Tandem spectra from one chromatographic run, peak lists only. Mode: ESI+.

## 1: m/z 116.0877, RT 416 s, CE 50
70.065=100

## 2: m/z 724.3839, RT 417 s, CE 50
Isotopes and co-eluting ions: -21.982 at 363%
96.757=17
116.365=16
228.427=100
365.179=17

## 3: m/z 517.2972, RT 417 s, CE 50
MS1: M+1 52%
65.048=17
72.220=20
95.031=18
111.219=18
228.403=100
228.434=67

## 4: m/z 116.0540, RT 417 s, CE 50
70.065=100

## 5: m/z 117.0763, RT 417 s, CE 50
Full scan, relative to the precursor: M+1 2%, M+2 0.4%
70.065=29
71.068=100
117.074=26

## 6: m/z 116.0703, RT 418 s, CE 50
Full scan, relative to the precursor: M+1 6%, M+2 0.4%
70.065=100
116.071=23

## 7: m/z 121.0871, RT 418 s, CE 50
74.078=100
121.087=19

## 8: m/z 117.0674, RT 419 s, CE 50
70.065=29
71.068=100

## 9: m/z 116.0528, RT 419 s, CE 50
70.065=100

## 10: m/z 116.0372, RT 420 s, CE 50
70.065=100

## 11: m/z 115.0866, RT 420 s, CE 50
70.065=100

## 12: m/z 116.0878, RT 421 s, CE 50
70.065=100

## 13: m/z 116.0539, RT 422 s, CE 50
70.065=100

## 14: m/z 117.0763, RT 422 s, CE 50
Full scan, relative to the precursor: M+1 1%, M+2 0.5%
70.065=28
71.068=100
117.074=23

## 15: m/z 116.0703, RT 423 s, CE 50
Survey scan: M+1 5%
70.065=100
116.070=22

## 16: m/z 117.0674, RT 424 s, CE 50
70.065=27
71.068=100

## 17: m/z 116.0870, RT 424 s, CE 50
70.065=100

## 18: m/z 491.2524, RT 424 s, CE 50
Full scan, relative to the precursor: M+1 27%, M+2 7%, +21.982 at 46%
70.065=100
94.057=47
420.152=57

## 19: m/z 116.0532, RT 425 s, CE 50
70.065=100

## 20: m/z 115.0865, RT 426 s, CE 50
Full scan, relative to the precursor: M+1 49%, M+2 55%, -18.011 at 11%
70.065=100

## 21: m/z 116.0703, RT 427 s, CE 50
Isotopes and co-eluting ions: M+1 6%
70.065=100
116.070=22

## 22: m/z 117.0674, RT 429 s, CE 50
70.065=26
71.068=100

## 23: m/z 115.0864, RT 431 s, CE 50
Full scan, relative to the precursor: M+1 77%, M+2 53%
70.065=100

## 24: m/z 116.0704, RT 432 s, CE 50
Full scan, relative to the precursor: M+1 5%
70.065=100
116.070=24

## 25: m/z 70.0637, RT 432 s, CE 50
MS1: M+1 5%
43.054=1
68.049=1
70.065=100

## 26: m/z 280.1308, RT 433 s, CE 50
70.065=100
71.068=36

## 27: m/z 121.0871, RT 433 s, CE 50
74.078=100
103.054=5
104.058=21
121.084=49

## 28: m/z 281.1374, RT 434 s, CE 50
70.065=100
71.068=34
72.072=5

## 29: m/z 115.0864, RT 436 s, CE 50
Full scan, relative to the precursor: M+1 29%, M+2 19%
70.065=100
115.087=4

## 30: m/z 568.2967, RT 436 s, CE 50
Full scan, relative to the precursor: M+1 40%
67.053=14
70.065=100
390.931=15
466.745=15

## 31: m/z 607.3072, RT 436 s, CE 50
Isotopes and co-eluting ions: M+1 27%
70.065=100
228.414=52
271.690=27
355.918=28

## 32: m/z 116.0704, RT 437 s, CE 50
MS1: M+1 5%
70.065=100
116.070=22

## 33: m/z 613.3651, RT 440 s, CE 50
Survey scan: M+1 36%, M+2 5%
70.065=28
127.087=7
136.273=6
142.430=5
197.606=5
228.395=14
228.425=100
281.644=5

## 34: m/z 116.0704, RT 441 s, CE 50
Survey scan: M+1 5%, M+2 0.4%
70.065=100
116.070=20

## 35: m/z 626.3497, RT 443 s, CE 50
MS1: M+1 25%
70.065=100
127.087=20
213.124=25
445.709=8

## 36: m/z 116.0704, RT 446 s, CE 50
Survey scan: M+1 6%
70.065=100
116.070=22

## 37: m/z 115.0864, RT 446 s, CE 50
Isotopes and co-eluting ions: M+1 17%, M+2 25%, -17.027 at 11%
70.065=100
115.087=5

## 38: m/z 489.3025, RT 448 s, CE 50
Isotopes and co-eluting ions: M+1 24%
70.065=100
72.081=47
75.921=20
86.096=35

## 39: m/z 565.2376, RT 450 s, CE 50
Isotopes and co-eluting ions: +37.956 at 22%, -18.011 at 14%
64.431=35
96.591=35
106.750=39
116.978=34
207.016=41
228.414=100
565.238=68

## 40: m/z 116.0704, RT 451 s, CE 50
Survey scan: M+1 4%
70.065=100
116.070=22

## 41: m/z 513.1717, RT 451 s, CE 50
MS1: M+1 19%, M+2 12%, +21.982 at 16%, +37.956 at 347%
69.174=9
80.419=10
228.424=100
263.424=12
295.045=10
395.922=9

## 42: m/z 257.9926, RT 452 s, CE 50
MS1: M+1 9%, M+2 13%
52.940=27
70.065=100
71.068=40
98.096=33
257.992=46

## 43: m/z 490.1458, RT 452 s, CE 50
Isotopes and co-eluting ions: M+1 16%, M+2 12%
70.065=18
204.852=11
263.020=17
477.255=11
490.147=100

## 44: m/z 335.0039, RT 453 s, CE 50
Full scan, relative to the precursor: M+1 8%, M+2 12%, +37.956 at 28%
58.796=14
64.822=14
72.028=16
75.167=12
82.942=13
91.531=12
103.257=12
168.442=12
198.701=12
205.961=36
207.428=14
228.404=100
228.436=61
236.438=13
279.528=14

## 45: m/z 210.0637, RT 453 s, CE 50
47.007=100
47.395=92
183.373=89

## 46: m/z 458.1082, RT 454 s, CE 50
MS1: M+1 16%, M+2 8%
59.440=12
77.762=11
80.274=11
85.626=12
228.417=100
243.917=34
384.638=13
414.083=14
458.109=32

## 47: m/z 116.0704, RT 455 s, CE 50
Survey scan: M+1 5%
70.065=100
116.070=22

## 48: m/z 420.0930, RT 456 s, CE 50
52.979=89
151.010=86
161.003=100
313.744=97

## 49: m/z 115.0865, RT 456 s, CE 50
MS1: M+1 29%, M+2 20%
70.065=100
115.086=6

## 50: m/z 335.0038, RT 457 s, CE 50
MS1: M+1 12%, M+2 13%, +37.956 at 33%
51.619=34
68.216=37
70.505=35
86.464=37
100.223=36
104.058=38
107.628=37
129.898=37
135.790=35
178.392=45
185.734=38
228.407=100
254.896=42

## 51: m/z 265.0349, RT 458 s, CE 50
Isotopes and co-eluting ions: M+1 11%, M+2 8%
72.081=61
111.052=8
120.080=100
229.750=9

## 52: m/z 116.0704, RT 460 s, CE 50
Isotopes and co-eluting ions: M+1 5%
70.065=100
116.070=21

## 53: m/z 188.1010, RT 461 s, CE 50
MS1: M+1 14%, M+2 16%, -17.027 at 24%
86.096=70
118.065=40
125.069=53
129.064=74
140.922=27
142.095=100
146.060=38

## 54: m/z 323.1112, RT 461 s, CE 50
119.105=15
141.203=14
228.401=100
228.434=86

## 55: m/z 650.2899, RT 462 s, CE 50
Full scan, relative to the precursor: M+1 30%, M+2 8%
70.065=38
183.225=22
221.812=22
650.295=100

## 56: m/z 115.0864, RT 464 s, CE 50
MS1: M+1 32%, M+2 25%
70.065=100
115.086=7

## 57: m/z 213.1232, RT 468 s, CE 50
70.065=100
116.070=11
213.123=6

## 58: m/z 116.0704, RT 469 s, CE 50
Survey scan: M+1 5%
70.065=100
116.070=22

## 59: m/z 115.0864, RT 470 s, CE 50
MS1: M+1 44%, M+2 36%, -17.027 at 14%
70.065=100
115.086=6

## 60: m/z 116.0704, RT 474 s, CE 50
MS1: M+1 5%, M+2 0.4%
70.065=100
116.070=22

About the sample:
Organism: Escherichia coli
MS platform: Thermo Orbitrap Exploris 240
Time: 4 h
Treatment: untreated growth control
Material: culture supernatant
Strain: clinical isolate
Data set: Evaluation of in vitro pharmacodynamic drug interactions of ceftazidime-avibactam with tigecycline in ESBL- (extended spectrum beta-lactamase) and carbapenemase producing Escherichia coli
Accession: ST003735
